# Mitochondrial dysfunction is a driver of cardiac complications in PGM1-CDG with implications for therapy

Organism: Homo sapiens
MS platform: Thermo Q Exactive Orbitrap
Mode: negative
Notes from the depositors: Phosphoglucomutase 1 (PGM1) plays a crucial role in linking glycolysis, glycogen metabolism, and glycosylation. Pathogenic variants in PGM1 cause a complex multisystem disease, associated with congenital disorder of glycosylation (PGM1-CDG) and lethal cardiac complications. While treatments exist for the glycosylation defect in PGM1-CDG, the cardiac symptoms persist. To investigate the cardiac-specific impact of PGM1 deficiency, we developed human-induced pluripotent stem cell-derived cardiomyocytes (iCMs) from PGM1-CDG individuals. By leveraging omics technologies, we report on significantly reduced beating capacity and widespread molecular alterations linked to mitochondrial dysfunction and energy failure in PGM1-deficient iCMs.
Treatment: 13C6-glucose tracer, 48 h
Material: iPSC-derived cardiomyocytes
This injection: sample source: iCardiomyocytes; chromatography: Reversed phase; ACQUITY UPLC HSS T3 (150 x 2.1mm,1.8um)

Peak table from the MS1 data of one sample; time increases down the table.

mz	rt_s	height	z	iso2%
236.992	55	1.2e6	1	14
258.940	55	8.6e5	1	11
363.969	55	8.1e5	-	-
329.021	55	7.0e5	1	26
174.002	55	5.9e5	-	-
321.958	55	5.7e5	-	-
188.011	55	5.6e5	-	-
159.015	55	5.5e5	-	-
379.982	55	5.2e5	-	-
343.036	56	2.5e6	1	27
235.978	56	1.2e6	-	-
301.026	56	5.2e5	-	-
127.001	56	4.2e6	-	-
316.978	56	4.0e6	1	38
269.013	56	1.5e6	-	-
683.267	56	7.3e5	1	-
425.040	56	4.8e5	-	-
283.028	57	1.1e7	1	14
317.976	57	8.6e6	1	-
399.979	57	4.9e6	1	-
398.982	57	2.0e6	-	-
284.028	57	1.1e6	1	-
433.019	57	8.1e5	-	-
467.967	57	7.8e5	-	-
400.977	57	7.2e5	-	-
127.001	58	7.5e6	-	-
481.983	58	6.4e6	1	-
480.985	58	1.5e6	-	-
563.986	58	1.1e6	-	-
645.989	58	5.5e5	-	-
562.989	58	5.0e5	-	-
579.960	58	4.9e5	-	-
291.007	58	3.7e6	1	-
209.004	58	1.9e6	-	-
497.957	58	1.4e6	1	-
415.953	58	7.6e5	-	-
373.010	59	2.7e6	1	-
455.013	59	1.7e6	1	-
619.020	59	8.4e5	1	-
961.041	60	1.5e6	-	-
388.984	60	9.9e5	-	-
169.048	60	7.7e5	-	-
447.034	62	7.6e6	1	14
365.031	62	7.5e6	1	15
463.008	62	4.6e6	1	21
381.005	62	2.9e6	1	22
143.021	62	2.3e6	-	-
529.038	62	2.0e6	1	-
127.997	62	1.6e6	-	-
299.002	62	1.4e6	1	21
701.022	62	7.4e5	-	-
155.033	62	5.3e5	-	-
611.041	62	1.1e6	1	12
627.015	62	9.0e5	1	17
693.043	62	7.4e5	1	-
738.998	62	5.0e5	1	-
791.019	62	4.7e5	1	-
879.041	63	2.3e6	1	9
141.014	63	1.7e6	-	-
545.012	63	1.4e6	1	22
478.983	63	1.0e6	1	-
854.013	63	8.1e5	1	-
716.996	63	7.4e5	-	-
305.013	63	6.3e5	-	-
560.987	63	5.8e5	-	-
978.018	63	5.4e5	-	-
969.028	63	4.8e5	-	-
813.013	63	7.2e6	1	8
797.039	63	4.7e6	1	-
238.994	63	4.4e6	-	-
895.014	63	4.0e6	1	9
336.970	63	2.0e6	1	16
992.988	63	1.2e6	-	-
844.960	63	8.5e5	1	24
709.017	63	7.4e5	1	25
502.975	63	7.0e5	-	-
682.023	63	7.0e5	2	-
420.971	63	6.0e5	-	-
598.954	64	9.8e5	1	27
762.958	64	9.3e5	1	25
470.988	64	9.2e5	-	-
772.012	64	9.0e5	1	-
821.000	64	8.9e5	1	-
862.000	64	7.6e5	1	-
634.994	64	7.3e5	-	-
928.028	64	7.3e5	1	-
723.024	64	7.0e5	-	-
649.009	64	1.4e7	1	6
633.035	64	1.3e7	1	4
731.011	64	1.0e7	1	7
715.037	64	9.9e6	1	5
582.981	64	6.5e6	1	14
664.983	64	6.0e6	1	11
746.985	64	4.1e6	1	14
910.988	64	2.3e6	1	17
680.957	64	1.5e6	1	-
805.026	64	1.0e6	1	-
227.101	64	8.8e5	-	-
552.991	64	8.6e5	1	-
887.027	64	7.9e5	1	-
926.961	64	7.4e5	1	30
764.025	64	7.3e5	-	-
225.024	64	6.7e5	-	-
690.010	64	6.6e5	-	-
779.999	64	6.3e5	2	-
72.115	64	5.6e5	-	-
813.515	64	5.3e5	1	-
70.340	64	5.1e5	-	-
805.528	64	4.8e5	2	-
156.991	65	1.2e7	1	8
500.977	65	5.3e6	1	-
418.973	65	4.1e6	1	-
828.986	65	3.3e6	1	-
977.015	65	2.1e6	-	-
537.017	65	1.2e6	-	-
665.122	65	9.7e5	1	-
936.014	65	8.7e5	2	-
903.001	65	8.1e5	-	-
846.027	65	7.2e5	2	-
944.001	65	7.1e5	2	-
516.951	65	6.7e5	-	-
1026.002	65	4.7e5	1	-
173.104	66	8.2e6	1	-
255.107	66	4.7e6	1	-
337.110	66	2.2e6	-	-
131.083	66	2.0e6	-	-
419.113	66	1.7e6	1	-
501.117	66	1.7e6	1	-
583.120	66	1.2e6	1	-
145.098	66	1.1e6	-	-
681.096	66	7.4e5	1	-
213.086	66	7.4e5	-	-
599.094	66	6.6e5	1	-
517.091	66	6.3e5	-	-
435.087	66	6.3e5	-	-
1043.042	66	5.0e5	-	-
763.098	66	4.8e5	-	-
747.124	67	5.6e5	1	-
263.097	67	5.1e5	-	-
236.065	68	1.0e6	-	-
217.003	69	1.7e6	1	-
299.005	69	7.4e5	-	-
141.014	70	1.4e6	-	-
212.075	73	1.1e7	-	-
415.953	73	6.7e5	-	-
142.020	75	9.4e6	-	-
212.075	75	1.1e7	-	-
306.981	80	7.6e5	-	-
142.020	81	9.0e6	-	-
141.014	83	1.4e6	-	-
480.985	83	8.5e5	-	-
398.981	83	7.2e5	-	-
317.976	84	2.8e6	1	-
399.979	84	2.0e6	1	-
232.975	84	6.6e5	-	-
316.978	85	1.2e6	1	33
145.062	86	6.6e6	-	-
131.046	86	5.7e6	-	-
220.119	87	1.4e6	-	-
321.079	87	1.3e6	1	-
377.055	87	1.1e6	-	-
320.033	87	8.1e5	-	-
459.058	87	6.6e5	-	-
403.083	87	5.8e5	-	-
473.074	87	5.2e5	-	-
402.037	87	5.1e5	-	-
156.028	87	4.6e6	1	-
186.038	87	3.6e6	1	-
309.067	87	2.7e6	1	-
295.052	87	2.3e6	1	-
391.070	87	1.1e6	-	-
238.031	87	8.6e5	-	-
268.041	87	7.1e5	-	-
252.046	87	5.9e5	-	-
227.065	88	1.1e7	1	-
213.049	88	8.6e6	1	-
104.035	88	7.8e6	1	-
113.036	88	4.4e6	1	-
170.043	88	2.9e6	1	-
225.061	88	2.9e6	1	-
74.025	88	2.5e6	-	-
228.060	88	1.7e6	-	-
161.046	88	1.4e6	-	-
381.100	88	1.1e6	-	-
324.078	88	8.2e5	-	-
229.023	88	5.5e5	-	-
171.039	88	4.6e5	-	-
310.063	88	4.6e5	-	-
311.109	89	1.2e7	1	-
284.098	89	1.1e7	1	-
254.088	89	6.6e6	1	-
127.051	89	6.5e6	-	-
285.081	89	4.8e6	1	-
268.103	89	4.5e6	1	-
258.070	89	3.9e6	-	-
242.076	89	3.4e6	1	-
243.042	89	2.6e6	1	6
231.060	89	1.2e6	-	-
201.049	89	9.6e5	-	-
395.116	89	8.6e5	-	-
243.038	89	7.1e5	-	-
215.065	89	6.5e5	-	-
185.054	89	6.0e5	-	-
301.055	89	5.4e5	-	-
104.035	89	1.6e7	1	-
130.051	89	1.6e7	-	-
88.040	89	1.4e7	-	-
128.035	89	1.1e7	1	-
221.060	89	1.1e7	-	-
113.036	89	1.0e7	1	-
272.086	89	6.5e6	1	-
114.020	89	5.5e6	1	-
260.998	89	2.2e6	-	-
453.132	89	1.5e6	-	-
111.020	89	1.2e6	-	-
263.099	89	1.1e6	-	-
411.093	89	8.0e5	-	-
429.049	89	7.8e5	-	-
440.137	89	7.8e5	-	-
389.110	89	7.7e5	-	-
426.121	89	7.4e5	-	-
132.043	89	6.8e5	-	-
288.060	89	6.0e5	-	-
334.125	89	5.9e5	-	-
223.056	89	4.9e5	-	-
239.016	90	1.2e7	1	9
277.115	90	7.6e6	1	-
316.116	90	5.0e6	1	-
467.148	90	3.4e6	1	-
315.071	90	2.1e6	1	6
256.091	90	2.1e6	1	-
388.148	90	1.9e6	1	-
242.080	90	1.2e6	-	-
250.104	90	1.1e6	-	-
95.025	90	9.7e5	-	-
483.122	90	9.6e5	1	-
407.067	90	9.1e5	-	-
635.199	90	7.1e5	-	-
361.137	90	6.6e5	-	-
556.201	90	6.5e5	-	-
214.048	90	1.2e7	1	1
118.051	90	1.1e7	1	-
402.164	90	9.0e6	1	2
481.164	90	5.2e6	1	-
329.086	90	4.2e6	1	6
497.138	90	1.6e6	1	-
382.099	90	1.5e6	-	-
570.216	90	1.4e6	1	-
649.215	90	8.4e5	-	-
314.109	90	5.0e5	-	-
360.117	90	5.0e5	-	-
319.173	90	4.7e5	-	-
345.142	90	4.7e5	-	-
154.062	91	5.2e6	1	-
146.059	91	3.3e6	1	-
181.072	91	3.0e6	1	-
385.145	91	1.8e6	1	14
494.117	91	1.6e6	1	26
298.101	91	1.4e6	1	-
125.036	91	1.1e6	-	-
493.120	91	9.9e5	-	-
101.072	91	9.2e5	-	-
276.119	91	8.9e5	-	-
124.007	91	8.5e5	-	-
109.041	91	8.3e5	-	-
244.987	91	5.8e5	-	-
415.156	91	4.9e5	-	-
128.035	92	1.1e7	1	-
116.929	92	8.8e6	-	-
327.140	92	6.0e6	1	-
286.101	92	4.4e6	1	-
264.120	92	1.4e6	-	-
249.109	92	1.2e6	-	-
286.114	92	1.1e6	1	-
312.129	92	6.7e5	-	-
375.153	92	5.8e5	-	-
300.129	92	8.8e6	1	-
298.113	92	6.1e6	1	2
181.072	92	4.2e6	1	-
262.115	92	9.6e5	-	-
270.119	92	8.1e5	-	-
212.054	92	7.3e5	-	-
358.134	92	6.9e5	-	-
302.075	92	6.6e5	-	-
259.091	92	6.5e5	-	-
253.032	92	5.3e5	-	-
116.047	93	2.0e6	-	-
200.054	93	9.4e5	-	-
487.178	93	1.0e6	1	-
164.039	93	7.2e5	-	-
141.017	94	9.4e6	-	-
401.130	94	5.9e5	-	-
114.056	94	9.9e6	-	-
130.062	94	8.3e6	1	-
235.973	94	7.3e6	-	-
212.065	94	1.1e6	-	-
276.131	94	8.7e5	-	-
407.200	94	7.5e5	-	-
262.000	94	6.7e5	-	-
310.125	95	1.1e6	-	-
261.002	95	4.7e5	-	-
249.978	96	9.9e5	-	-
120.012	96	7.9e5	-	-
212.075	96	1.3e7	-	-
128.035	96	4.8e6	-	-
294.119	96	3.1e6	1	-
156.013	96	2.9e6	-	-
196.059	96	1.4e6	-	-
282.106	96	6.5e5	-	-
291.015	96	5.9e5	-	-
189.088	96	5.3e5	-	-
151.061	97	5.6e5	-	-
306.166	98	6.4e5	-	-
179.056	98	1.5e7	-	-
128.035	98	6.3e6	-	-
203.104	98	5.9e5	-	-
127.051	99	1.1e7	-	-
480.102	99	8.9e5	1	-
479.104	99	6.3e5	-	-
115.921	100	8.0e6	-	-
113.036	100	6.0e6	-	-
311.109	100	4.0e6	-	-
494.117	100	1.3e6	-	-
493.120	100	8.4e5	-	-
361.137	100	4.6e5	-	-
221.060	101	1.0e7	1	-
291.130	101	8.3e6	1	-
128.035	101	7.8e6	-	-
235.973	101	4.5e6	-	-
402.164	101	4.1e6	1	-
277.115	101	3.7e6	1	-
310.114	101	1.7e6	1	-
388.148	101	1.3e6	1	-
254.088	101	1.2e6	-	-
264.120	101	5.7e5	-	-
115.921	101	1.4e7	-	-
104.035	101	9.5e6	-	-
250.104	101	7.4e5	-	-
262.115	101	6.5e5	-	-
116.929	102	1.5e7	-	-
286.080	102	7.6e5	-	-
130.944	102	9.9e6	-	-
116.072	102	8.1e6	-	-
200.997	102	8.4e5	-	-
244.987	103	1.0e6	-	-
182.987	103	9.9e5	-	-
265.000	103	4.9e5	-	-
116.929	104	1.6e7	-	-
132.923	104	3.9e6	-	-
116.921	104	3.7e6	1	-
99.926	104	2.4e6	-	-
158.939	104	2.2e6	-	-
131.944	104	1.4e6	-	-
130.944	104	1.2e7	1	3
100.934	104	5.9e6	-	-
145.065	104	1.1e6	-	-
296.134	104	6.3e5	-	-
116.072	105	1.5e7	1	1
141.017	105	9.7e6	-	-
243.062	105	9.6e5	-	-
362.119	105	8.8e5	1	-
389.131	105	8.3e5	1	-
101.934	105	6.4e5	-	-
375.013	105	5.2e5	-	-
128.950	105	5.0e5	-	-
308.062	105	4.7e5	-	-
116.072	106	1.5e7	1	1
159.939	106	5.6e5	-	-
119.035	107	4.4e6	-	-
158.119	107	2.7e6	-	-
160.935	107	1.3e6	-	-
99.009	107	4.6e5	-	-
151.026	107	7.8e5	-	-
140.012	108	6.8e6	-	-
135.031	108	5.0e5	-	-
181.072	108	6.5e5	-	-
134.047	108	6.3e5	-	-
119.035	109	3.9e6	-	-
141.017	110	1.4e7	-	-
116.072	110	1.2e7	-	-
121.029	110	2.7e6	-	-
198.075	111	6.7e5	-	-
115.921	111	6.9e6	-	-
116.072	112	9.8e6	-	-
116.929	112	9.4e6	-	-
156.991	113	1.5e6	1	7
141.017	113	1.6e7	-	-
119.035	113	3.9e6	-	-
293.031	114	6.4e5	1	-
140.012	115	1.6e7	-	-
94.030	115	1.3e6	-	-
116.929	116	6.4e6	-	-
291.988	117	1.2e6	-	-
232.975	117	1.1e6	-	-
141.017	118	1.3e7	-	-
116.929	118	6.7e6	-	-
411.935	118	4.7e5	-	-
141.017	123	1.1e7	-	-
78.959	123	1.3e6	-	-
116.929	124	7.9e6	-	-
